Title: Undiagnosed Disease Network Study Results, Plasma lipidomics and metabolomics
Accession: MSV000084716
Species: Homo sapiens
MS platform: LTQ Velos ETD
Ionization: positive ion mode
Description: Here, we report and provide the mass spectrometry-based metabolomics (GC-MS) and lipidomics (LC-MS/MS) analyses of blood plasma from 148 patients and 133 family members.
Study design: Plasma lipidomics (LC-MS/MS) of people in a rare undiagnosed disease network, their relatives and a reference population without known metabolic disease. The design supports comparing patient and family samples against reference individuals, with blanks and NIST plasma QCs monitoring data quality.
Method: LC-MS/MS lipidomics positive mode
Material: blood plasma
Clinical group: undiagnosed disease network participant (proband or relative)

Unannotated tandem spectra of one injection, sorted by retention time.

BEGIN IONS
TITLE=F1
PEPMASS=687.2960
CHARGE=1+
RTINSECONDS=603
631.234 999
575.172 723
387.148 626
687.297 242
331.086 203
198.992 180
519.110 119
239.046 20
END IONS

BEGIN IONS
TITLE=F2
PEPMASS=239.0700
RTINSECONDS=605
221.252 999
133.003 538
151.118 446
207.219 347
113.121 237
203.136 185
192.194 120
192.872 106
169.042 101
122.133 82
221.884 51
147.031 49
141.103 39
END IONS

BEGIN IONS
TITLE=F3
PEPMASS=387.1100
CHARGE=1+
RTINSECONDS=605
163.060 999
165.057 497
283.048 267
301.059 193
181.071 172
164.060 152
149.045 109
183.067 85
281.051 67
387.115 66
282.051 52
151.042 46
299.040 43
182.070 40
299.064 40
239.075 39
237.079 30
300.062 29
147.065 28
END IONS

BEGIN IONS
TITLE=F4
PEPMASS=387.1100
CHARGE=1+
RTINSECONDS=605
162.998 999
164.981 623
163.963 277
283.032 77
181.026 61
183.081 41
182.169 29
END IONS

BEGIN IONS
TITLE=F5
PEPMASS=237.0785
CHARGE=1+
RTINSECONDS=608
218.929 999
177.118 398
121.112 245
103.912 243
159.018 235
223.180 216
165.205 91
201.039 67
207.054 48
END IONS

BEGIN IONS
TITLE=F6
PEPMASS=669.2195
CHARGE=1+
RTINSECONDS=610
613.191 999
369.242 133
557.263 66
637.446 63
584.402 54
651.572 50
612.369 47
611.480 41
650.650 35
533.297 31
633.137 28
609.295 28
506.675 27
658.190 25
660.333 22
623.083 21
606.125 20
END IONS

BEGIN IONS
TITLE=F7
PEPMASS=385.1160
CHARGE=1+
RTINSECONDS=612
163.060 999
281.051 258
181.071 178
299.061 169
149.045 112
237.079 49
297.046 48
385.117 39
147.065 20
END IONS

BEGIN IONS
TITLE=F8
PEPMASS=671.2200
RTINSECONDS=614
615.378 999
653.645 867
586.138 715
614.724 571
654.444 517
613.061 502
636.023 437
309.171 399
611.381 360
556.369 360
637.346 348
311.108 331
609.574 312
597.336 307
537.907 276
427.197 270
523.683 270
635.333 259
530.626 256
559.071 255
652.370 243
558.063 238
627.206 230
284.938 223
541.237 211
396.899 207
589.173 199
491.146 194
END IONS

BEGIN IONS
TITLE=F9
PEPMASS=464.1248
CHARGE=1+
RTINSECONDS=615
446.456 999
445.343 695
447.119 536
427.350 167
428.274 129
378.872 119
239.136 118
413.268 106
405.303 103
403.388 92
431.430 88
432.311 84
375.193 84
404.393 72
414.399 68
455.356 67
418.380 61
402.259 57
407.235 56
406.218 54
171.051 52
456.004 51
150.834 47
361.252 47
305.326 43
408.173 43
238.301 42
401.018 42
END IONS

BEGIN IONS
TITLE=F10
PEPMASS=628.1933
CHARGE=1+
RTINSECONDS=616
371.027 999
222.967 394
445.047 377
593.035 332
354.994 302
610.433 98
611.287 67
225.069 64
388.976 61
207.003 57
543.102 47
609.414 35
297.129 27
244.089 26
415.328 24
591.818 23
END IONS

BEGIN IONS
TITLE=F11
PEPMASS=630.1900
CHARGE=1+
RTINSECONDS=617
373.136 999
371.067 763
595.192 717
447.152 659
613.156 584
223.031 579
225.155 459
372.057 391
612.139 367
445.206 339
357.123 337
545.044 320
206.873 243
594.525 195
395.300 143
446.208 138
355.213 134
584.646 126
494.656 114
592.599 112
571.186 111
227.095 108
356.226 107
208.104 96
415.692 88
482.355 84
227.806 82
469.253 82
END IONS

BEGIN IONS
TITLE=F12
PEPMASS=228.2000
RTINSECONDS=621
211.124 999
193.109 990
175.073 411
210.153 187
97.084 37
109.140 32
95.057 27
133.101 25
END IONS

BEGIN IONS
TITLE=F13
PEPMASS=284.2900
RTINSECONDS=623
266.101 999
267.132 724
248.116 294
200.103 280
224.121 255
178.057 192
249.243 176
165.091 152
133.068 152
237.960 148
181.115 142
74.084 135
222.815 128
183.998 126
227.084 124
122.947 107
170.172 105
152.021 102
224.989 99
125.066 94
177.145 91
185.099 89
90.078 88
226.056 84
198.810 81
196.100 78
210.185 70
138.028 69
END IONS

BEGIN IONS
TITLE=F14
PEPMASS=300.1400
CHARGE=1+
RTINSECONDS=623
283.348 999
241.098 274
240.195 203
226.199 181
194.150 64
140.100 61
107.944 49
264.237 44
270.295 44
114.033 38
126.051 38
254.221 37
148.945 30
245.105 29
222.771 26
212.101 22
168.184 22
END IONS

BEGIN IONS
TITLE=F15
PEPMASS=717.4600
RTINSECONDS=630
700.433 999
644.287 450
699.803 338
191.093 155
532.115 112
410.138 62
588.175 55
698.337 26
END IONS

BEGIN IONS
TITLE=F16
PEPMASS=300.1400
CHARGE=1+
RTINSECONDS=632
283.126 999
282.075 409
240.163 228
188.071 176
264.199 141
269.174 124
184.078 119
281.146 112
123.022 108
108.046 107
169.188 104
280.255 104
245.078 104
152.110 95
108.978 87
141.102 84
206.841 78
175.803 57
121.014 47
127.079 42
75.103 32
225.157 27
END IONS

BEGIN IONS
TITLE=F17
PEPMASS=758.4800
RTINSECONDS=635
575.427 999
184.073 684
699.418 649
281.051 137
505.231 119
299.062 93
341.018 86
374.207 86
699.913 85
407.254 84
415.035 84
355.069 72
357.146 57
221.083 56
385.273 44
149.045 43
359.027 42
429.089 41
146.981 41
207.901 24
567.190 23
460.835 23
161.023 21
187.922 21
734.926 21
690.514 21
END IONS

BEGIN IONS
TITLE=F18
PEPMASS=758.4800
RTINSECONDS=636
699.533 999
698.882 252
505.138 193
740.437 188
281.033 138
503.019 119
700.720 105
183.968 93
741.409 84
429.076 77
374.204 76
575.357 76
673.472 50
722.103 40
684.433 33
672.771 32
417.208 31
529.020 29
739.509 28
454.293 25
298.992 25
357.068 24
674.153 24
355.163 24
701.486 24
715.280 23
697.678 22
424.326 22
END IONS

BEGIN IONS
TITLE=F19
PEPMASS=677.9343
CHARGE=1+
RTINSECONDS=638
358.444 999
661.550 169
184.063 96
357.429 65
617.478 62
659.479 60
660.485 55
618.454 41
593.270 34
589.453 23
375.716 21
END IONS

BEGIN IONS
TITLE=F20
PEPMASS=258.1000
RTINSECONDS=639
241.134 999
198.059 454
213.036 207
111.030 173
186.165 160
104.021 146
168.146 135
222.100 86
98.083 63
158.138 52
150.133 45
137.129 44
124.090 42
239.250 40
215.175 39
226.247 37
230.164 35
129.018 32
106.141 27
208.819 25
223.207 25
214.264 25
97.117 23
83.095 21
END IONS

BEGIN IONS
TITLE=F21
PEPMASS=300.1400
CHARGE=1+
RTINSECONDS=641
282.318 999
283.320 802
222.216 421
182.095 365
168.186 351
265.275 348
136.100 282
157.089 265
215.883 222
183.995 214
110.006 203
241.256 183
132.999 163
268.310 154
115.098 152
195.245 136
264.274 121
179.183 121
170.136 114
200.115 107
164.071 102
237.283 99
225.048 95
122.162 70
152.125 54
140.042 51
224.110 46
155.181 45
END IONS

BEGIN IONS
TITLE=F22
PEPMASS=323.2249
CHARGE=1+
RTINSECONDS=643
323.227 999
305.176 440
263.174 131
287.235 68
209.102 61
265.187 53
123.053 49
235.131 47
277.212 46
291.269 46
179.128 42
193.208 40
262.303 39
306.003 36
177.143 28
223.010 26
239.163 24
249.085 24
195.251 24
137.043 23
221.142 23
185.057 22
165.185 20
109.145 20
245.202 20
219.047 19
175.156 18
152.986 18
END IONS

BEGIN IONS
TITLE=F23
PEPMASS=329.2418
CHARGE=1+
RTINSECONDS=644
329.244 999
311.208 202
255.114 157
196.975 98
253.015 94
137.061 93
183.056 90
186.023 70
283.308 57
251.045 41
312.370 38
122.932 37
165.058 32
269.275 32
109.107 31
145.036 21
187.174 20
273.314 19
258.182 19
124.949 16
285.194 16
206.159 15
175.097 15
211.113 15
293.182 14
297.203 14
263.254 13
136.159 13
END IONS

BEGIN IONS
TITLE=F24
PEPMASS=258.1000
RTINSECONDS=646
241.068 999
240.241 346
170.145 93
212.185 85
199.023 79
226.187 67
168.062 61
198.078 61
217.129 50
230.003 50
128.052 50
239.078 50
111.148 47
213.211 43
223.225 41
163.140 36
224.245 36
201.081 31
214.099 27
186.103 27
180.119 26
197.177 23
216.144 21
END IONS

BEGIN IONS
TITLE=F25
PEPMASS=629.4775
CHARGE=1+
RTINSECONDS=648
611.524 999
612.588 448
571.311 282
583.261 273
544.311 259
610.591 255
569.381 251
201.028 245
545.172 214
323.260 203
597.368 192
599.681 177
436.433 175
351.293 138
267.216 137
416.298 135
570.601 124
541.541 120
593.390 115
235.118 115
594.358 114
349.294 113
371.346 111
337.200 103
499.272 102
441.342 98
565.643 96
487.298 96
END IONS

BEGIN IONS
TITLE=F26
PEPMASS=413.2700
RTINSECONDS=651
301.111 999
395.208 311
330.236 131
329.076 119
302.172 110
353.092 95
325.145 74
396.230 67
331.168 67
283.068 59
223.131 50
350.947 43
209.126 41
255.084 40
339.124 39
197.022 39
355.192 36
269.155 34
171.025 32
188.956 32
394.350 29
281.150 28
266.997 28
357.179 28
370.930 27
377.235 25
265.210 24
251.146 24
END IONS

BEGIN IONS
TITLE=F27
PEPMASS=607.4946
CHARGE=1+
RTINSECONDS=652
323.193 999
301.169 236
589.395 120
329.214 86
607.493 86
341.321 63
523.214 46
547.382 44
551.435 40
522.332 35
590.514 27
545.304 23
429.405 20
END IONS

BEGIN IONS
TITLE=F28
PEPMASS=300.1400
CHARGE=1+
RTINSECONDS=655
283.229 999
282.280 548
240.180 274
214.978 256
241.028 245
226.216 201
254.163 192
255.270 169
130.103 129
272.195 125
75.108 102
165.123 68
138.095 54
188.105 50
263.898 46
112.969 43
107.968 35
122.072 31
142.034 21
242.216 21
END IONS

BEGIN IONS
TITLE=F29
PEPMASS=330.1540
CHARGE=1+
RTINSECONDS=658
207.023 999
312.205 360
268.286 302
186.048 227
313.226 210
272.208 144
270.154 108
295.157 105
269.279 101
145.091 97
169.163 82
267.070 62
244.865 62
311.364 60
184.207 59
136.977 50
124.152 50
258.099 44
252.019 40
256.109 36
254.071 34
271.215 33
99.090 31
122.944 30
210.083 30
165.171 28
197.941 25
149.182 23
END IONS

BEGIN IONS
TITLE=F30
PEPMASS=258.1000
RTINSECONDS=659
241.050 999
240.072 360
213.045 145
198.115 122
185.135 101
223.183 100
216.158 90
126.872 83
215.101 67
199.077 63
112.140 59
104.101 55
181.163 54
145.076 51
138.146 44
230.184 40
211.146 38
196.102 36
154.149 36
212.098 35
158.042 35
182.020 32
239.037 29
195.082 28
85.084 27
197.184 26
146.083 24
205.115 23
END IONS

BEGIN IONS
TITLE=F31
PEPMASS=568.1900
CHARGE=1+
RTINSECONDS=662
355.069 999
237.079 805
281.051 581
299.061 378
223.063 339
285.009 170
415.036 155
149.045 134
341.019 132
266.997 94
225.045 70
359.030 68
362.931 58
403.841 58
546.822 57
END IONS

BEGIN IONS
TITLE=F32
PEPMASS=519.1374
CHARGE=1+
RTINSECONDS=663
281.051 999
299.062 767
149.045 696
344.976 276
415.037 263
326.966 219
147.065 200
221.084 158
341.017 125
359.027 93
167.055 71
223.064 67
225.042 55
163.060 34
275.325 33
178.834 29
213.240 27
363.753 26
102.079 25
427.412 25
461.781 23
176.880 21
END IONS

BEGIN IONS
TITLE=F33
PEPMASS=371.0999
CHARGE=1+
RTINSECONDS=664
285.010 999
355.070 833
266.999 567
281.051 102
149.045 58
299.062 56
268.978 44
339.038 34
END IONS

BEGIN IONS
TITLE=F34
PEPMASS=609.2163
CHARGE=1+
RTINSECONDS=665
591.405 999
592.416 336
590.453 336
524.131 310
551.259 255
549.324 212
495.231 206
535.072 194
555.433 156
313.152 135
547.628 116
550.511 107
477.345 107
373.108 106
573.573 105
533.329 105
429.372 105
403.197 100
447.394 99
558.365 99
355.123 97
553.231 94
419.453 91
309.210 90
559.458 80
563.582 80
472.966 79
277.125 78
END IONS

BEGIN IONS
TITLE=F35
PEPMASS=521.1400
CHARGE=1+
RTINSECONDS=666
505.047 999
283.073 264
281.097 197
282.076 89
301.146 75
298.945 57
503.500 34
300.044 32
417.060 24
502.547 21
END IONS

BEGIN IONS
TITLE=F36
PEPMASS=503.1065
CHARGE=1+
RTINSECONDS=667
149.045 999
281.051 979
299.061 638
415.036 548
344.976 360
147.065 318
326.965 303
221.084 263
341.017 233
359.028 165
167.055 113
239.095 76
399.007 23
END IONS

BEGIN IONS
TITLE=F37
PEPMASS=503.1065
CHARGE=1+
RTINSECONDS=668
281.072 999
415.041 338
299.037 185
221.068 143
341.033 130
281.750 24
END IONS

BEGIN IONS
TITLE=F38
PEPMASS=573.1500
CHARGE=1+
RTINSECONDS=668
523.930 999
555.367 143
563.904 131
374.072 112
375.084 97
373.062 71
376.099 65
541.310 53
556.370 47
522.194 39
507.953 33
306.793 31
554.710 28
409.169 26
372.169 25
526.318 22
443.217 21
END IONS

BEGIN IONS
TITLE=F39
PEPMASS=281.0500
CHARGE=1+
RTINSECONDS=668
263.227 999
207.180 536
245.220 309
137.110 154
151.040 104
163.159 102
267.038 102
175.053 85
221.067 83
235.283 82
253.087 80
205.142 80
191.164 69
177.214 67
105.082 53
211.169 53
169.202 45
249.316 45
239.250 43
107.112 42
185.152 39
265.043 37
103.108 35
269.116 35
195.127 35
188.934 34
81.027 33
149.111 33
END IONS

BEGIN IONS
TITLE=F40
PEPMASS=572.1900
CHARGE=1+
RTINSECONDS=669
522.958 999
372.965 168
375.061 162
374.098 135
563.418 112
523.636 63
562.683 53
521.341 40
371.156 36
507.121 27
554.437 22
555.200 22
487.241 22
355.739 20
END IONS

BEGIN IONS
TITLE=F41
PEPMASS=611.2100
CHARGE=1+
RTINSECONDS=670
594.382 999
593.420 646
592.715 580
311.206 493
551.236 386
552.823 325
306.144 229
356.089 229
423.143 214
339.081 201
512.845 192
459.180 188
416.032 187
547.999 182
281.316 176
382.282 172
527.160 161
547.253 159
307.072 143
337.223 129
338.263 129
211.097 128
312.366 127
565.205 124
491.330 115
579.440 111
516.453 111
575.365 110
END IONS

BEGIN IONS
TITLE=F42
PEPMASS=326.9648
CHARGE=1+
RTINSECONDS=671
326.965 999
215.070 41
311.941 10
137.024 7
98.984 5
END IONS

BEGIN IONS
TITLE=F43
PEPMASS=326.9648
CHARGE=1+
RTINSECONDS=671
309.206 999
250.943 484
133.069 472
266.929 377
215.130 365
308.325 318
221.228 210
137.141 191
271.231 173
211.248 145
267.918 140
295.230 135
310.106 135
123.081 128
291.057 106
108.930 105
227.164 105
175.198 105
87.000 102
223.182 102
208.220 99
139.124 96
299.217 96
135.992 93
288.938 88
121.068 86
101.091 84
177.159 83
END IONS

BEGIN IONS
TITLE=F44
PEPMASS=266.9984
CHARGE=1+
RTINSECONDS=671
249.137 999
176.025 672
207.132 594
208.757 506
193.181 367
231.267 361
169.118 353
211.103 267
123.148 222
144.970 189
221.067 163
129.133 154
178.992 154
250.205 147
109.033 121
163.025 110
177.193 110
124.021 103
203.214 103
239.200 102
101.971 94
175.188 89
181.156 78
197.088 77
189.133 74
182.219 73
153.011 69
99.015 68
END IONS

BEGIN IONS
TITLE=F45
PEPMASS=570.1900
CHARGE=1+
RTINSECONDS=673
521.026 999
373.161 206
371.097 101
372.135 78
553.426 55
505.109 32
552.123 26
357.131 25
END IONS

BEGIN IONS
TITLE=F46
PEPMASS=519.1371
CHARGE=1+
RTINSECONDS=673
281.051 999
149.045 627
299.061 611
415.037 401
344.976 334
147.065 283
326.966 224
341.016 156
221.084 155
163.061 79
167.056 64
223.843 60
233.057 59
END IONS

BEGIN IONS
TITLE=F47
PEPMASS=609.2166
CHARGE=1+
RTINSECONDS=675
591.431 999
592.412 313
590.432 208
551.269 178
523.989 161
563.188 112
549.394 111
545.824 106
525.118 98
489.144 94
535.311 93
565.343 92
473.198 91
583.616 90
209.070 80
548.691 76
291.207 74
575.674 73
572.708 73
527.395 71
550.201 69
532.816 68
559.773 66
574.432 65
567.190 64
393.227 59
517.203 59
419.465 59
END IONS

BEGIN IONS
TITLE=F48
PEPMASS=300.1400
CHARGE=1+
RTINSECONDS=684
283.229 999
254.278 202
242.230 161
258.067 126
237.194 125
212.129 117
168.062 103
239.885 100
283.960 87
236.185 79
241.123 78
219.218 74
180.181 68
189.118 63
178.965 55
183.182 54
223.143 39
173.193 36
268.273 34
114.091 23
166.044 21
END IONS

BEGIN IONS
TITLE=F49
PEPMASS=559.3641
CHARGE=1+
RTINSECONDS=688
541.413 999
503.206 634
523.451 323
429.418 300
550.411 216
542.259 200
489.150 190
447.390 162
475.332 131
540.301 108
417.412 95
505.404 92
504.265 72
411.367 70
461.390 69
501.361 63
433.424 61
389.346 60
333.274 57
499.379 54
397.379 54
403.437 47
319.215 46
485.350 46
425.431 45
457.303 44
513.507 43
363.253 42
END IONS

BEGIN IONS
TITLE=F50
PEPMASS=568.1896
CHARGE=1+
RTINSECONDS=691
519.078 999
476.391 802
371.058 571
551.409 450
550.487 438
320.242 215
338.341 208
549.495 160
510.338 128
508.274 124
483.089 117
559.792 109
533.196 104
431.954 86
507.415 78
208.989 71
480.216 67
430.358 62
191.075 61
321.285 56
522.491 53
392.216 53
537.184 48
325.278 47
225.180 47
438.418 46
509.302 43
539.732 42
END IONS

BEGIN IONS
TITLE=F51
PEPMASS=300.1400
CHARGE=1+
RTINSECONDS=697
283.268 999
282.155 261
240.004 195
258.148 161
228.275 87
201.166 86
211.763 80
255.117 69
101.022 68
265.203 65
167.932 65
165.070 51
240.978 50
147.047 49
156.085 48
114.109 47
242.277 43
237.038 37
238.024 35
123.021 34
214.998 33
175.171 29
164.182 25
254.040 21
END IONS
